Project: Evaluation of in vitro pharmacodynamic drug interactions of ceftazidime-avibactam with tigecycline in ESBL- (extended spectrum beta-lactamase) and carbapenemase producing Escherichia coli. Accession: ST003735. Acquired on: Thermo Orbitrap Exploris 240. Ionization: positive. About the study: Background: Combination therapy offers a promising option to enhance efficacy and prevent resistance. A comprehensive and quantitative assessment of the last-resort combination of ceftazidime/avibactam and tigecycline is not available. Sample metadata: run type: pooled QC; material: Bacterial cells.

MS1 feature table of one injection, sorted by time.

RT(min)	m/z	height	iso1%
17.37	147.1127	2.0e6	-
17.38	118.0861	4.8e6	-
17.40	130.0861	1.2e6	-
17.41	86.0963	6.3e6	-
17.43	70.0650	3.5e6	-
17.43	90.0548	3.3e6	-
17.43	376.2553	1.0e6	18
17.48	106.0498	8.6e5	-
17.49	118.0861	4.4e6	-
17.49	438.2709	3.2e6	24
17.49	147.1127	2.0e6	-
17.49	219.6391	1.1e6	-
17.51	74.0599	8.7e5	-
17.54	86.0963	6.1e6	-
17.55	90.0548	3.3e6	-
17.57	100.0756	1.0e6	-
17.58	118.0861	4.5e6	-
17.60	147.1127	1.9e6	-
17.60	74.0599	1.0e6	-
17.64	118.0861	4.8e6	-
17.64	150.0582	3.2e6	-
17.64	120.0654	2.8e6	-
17.66	86.0963	6.1e6	-
17.66	104.0705	1.9e6	-
17.66	100.0756	1.0e6	-
17.68	130.0861	1.0e6	-
17.68	133.0316	6.8e5	-
17.72	150.0581	3.1e6	-
17.72	104.0705	1.8e6	-
17.75	118.0861	4.8e6	-
17.75	90.0548	3.5e6	-
17.75	303.2137	7.1e5	-
17.81	150.0582	3.3e6	-
17.84	86.0964	5.6e6	-
17.84	118.0862	4.3e6	-
17.84	100.0756	9.7e5	-
17.86	147.1127	1.6e6	-
17.87	86.0963	5.6e6	-
17.87	130.0861	9.7e5	-
17.89	90.0548	3.6e6	-
17.89	70.0650	3.5e6	-
17.89	74.0599	1.0e6	-
17.89	133.0316	6.7e5	-
17.90	72.0807	3.0e6	-
17.94	76.0392	6.3e5	-
17.95	147.1127	1.4e6	-
17.97	100.0756	9.5e5	-
17.98	86.0963	5.3e6	-
17.98	120.0654	2.9e6	-
17.98	102.0548	7.0e5	-
18.00	118.0861	4.2e6	-
18.00	147.1127	1.3e6	-
18.01	86.0963	5.6e6	-
18.01	74.0599	8.7e5	-
18.03	90.0548	3.4e6	-
18.07	76.0392	6.1e5	-
18.11	130.0861	8.5e5	-
18.14	86.0963	5.3e6	-
18.14	90.0548	3.7e6	-
18.14	150.0582	3.1e6	-
18.14	76.0392	6.6e5	-
18.17	104.0705	1.8e6	-
18.20	147.1127	1.2e6	-
18.24	72.0807	2.7e6	-
18.26	132.0656	1.4e6	-
18.29	133.0316	7.2e5	-
18.30	118.0861	4.2e6	-
18.30	72.0807	2.9e6	-
18.30	147.1127	1.1e6	-
18.32	120.0654	2.9e6	-
18.34	90.0548	3.4e6	-
18.35	166.0861	6.0e6	-
18.40	90.0549	3.6e6	-
18.40	158.1174	5.9e5	-
18.41	100.0756	8.7e5	-
18.41	76.0392	8.1e5	-
18.43	118.0862	4.2e6	-
18.43	132.0654	1.6e6	-
18.44	120.0654	3.0e6	-
18.46	150.0582	3.2e6	-
18.47	133.1053	6.2e5	-
18.53	106.0498	1.1e6	-
18.53	76.0392	8.1e5	-
18.55	86.0964	4.9e6	-
18.55	90.0549	3.7e6	-
18.57	72.0807	2.5e6	-
18.57	74.0599	9.1e5	-
18.60	76.0392	7.7e5	-
18.63	131.1178	5.9e5	-
18.64	86.0963	4.5e6	-
18.64	90.0549	3.7e6	-
18.64	120.0654	2.9e6	-
18.64	147.1127	1.0e6	-
18.64	133.0317	6.9e5	-
18.66	72.0807	2.5e6	-
18.69	90.0549	3.6e6	-
18.70	120.0654	2.9e6	-
18.72	106.0498	1.1e6	-
18.81	60.0443	6.5e5	-
18.83	74.0599	8.7e5	-
18.84	118.0861	3.7e6	-
18.84	132.0654	1.9e6	-
18.87	120.0655	2.8e6	-
18.87	147.1127	9.8e5	-
18.89	118.0861	3.7e6	-
18.90	70.0650	3.6e6	-
18.92	166.0861	5.9e6	-
18.92	106.0498	1.1e6	-
18.95	90.0549	3.5e6	-
18.95	130.0498	7.9e5	-
18.98	74.0600	7.7e5	-
18.98	60.0443	6.2e5	-
18.99	86.0964	4.2e6	-
19.03	76.0392	8.3e5	-
19.04	104.0705	1.5e6	-
19.06	86.0963	4.3e6	-
19.06	72.0807	2.4e6	-
19.09	60.0443	7.5e5	-
19.10	118.0861	3.7e6	-
19.10	106.0498	1.0e6	-
19.12	100.0756	7.4e5	-
19.15	150.0582	3.1e6	-
19.15	120.0807	1.3e6	-
19.15	102.0549	7.1e5	-
19.16	74.0599	8.5e5	-
19.21	72.0807	2.4e6	-
19.23	60.0443	8.3e5	-
19.24	86.0963	3.7e6	-
19.24	158.1175	6.3e5	-
19.27	90.0549	3.2e6	-
19.29	76.0392	8.0e5	-
19.30	106.0498	1.1e6	-
19.30	60.0443	8.3e5	-
19.30	133.0316	6.4e5	-
19.33	76.0392	8.5e5	-
19.35	90.0548	3.3e6	-
19.35	72.0807	2.4e6	-
19.35	147.1127	8.9e5	-
19.37	86.0963	4.3e6	-
19.37	106.0498	9.7e5	-
19.37	74.0599	8.8e5	-
19.38	118.0861	3.5e6	-
19.40	131.1178	6.2e5	-
19.43	106.0498	1.0e6	-
19.44	86.0963	4.0e6	-
19.44	100.0756	8.2e5	-
19.46	102.0549	7.0e5	-
19.49	76.0392	8.2e5	-
19.49	74.0599	7.8e5	-
19.49	131.1177	5.9e5	-
19.55	74.0599	8.8e5	-
19.58	86.0963	3.9e6	-
19.58	118.0861	3.7e6	-
19.58	90.0548	3.3e6	-
19.58	102.0549	6.9e5	-
19.60	104.0705	1.4e6	-
19.60	60.0443	9.2e5	-
19.66	86.0963	4.1e6	-
19.67	74.0599	7.8e5	-
19.70	118.0861	3.5e6	-
19.75	106.0498	1.1e6	-
19.78	120.0654	2.9e6	-
19.78	100.0756	7.1e5	-
19.83	72.0807	2.4e6	-
19.84	90.0549	3.2e6	-
19.92	86.0964	3.6e6	-
19.92	60.0443	9.4e5	-
19.93	90.0548	2.9e6	-
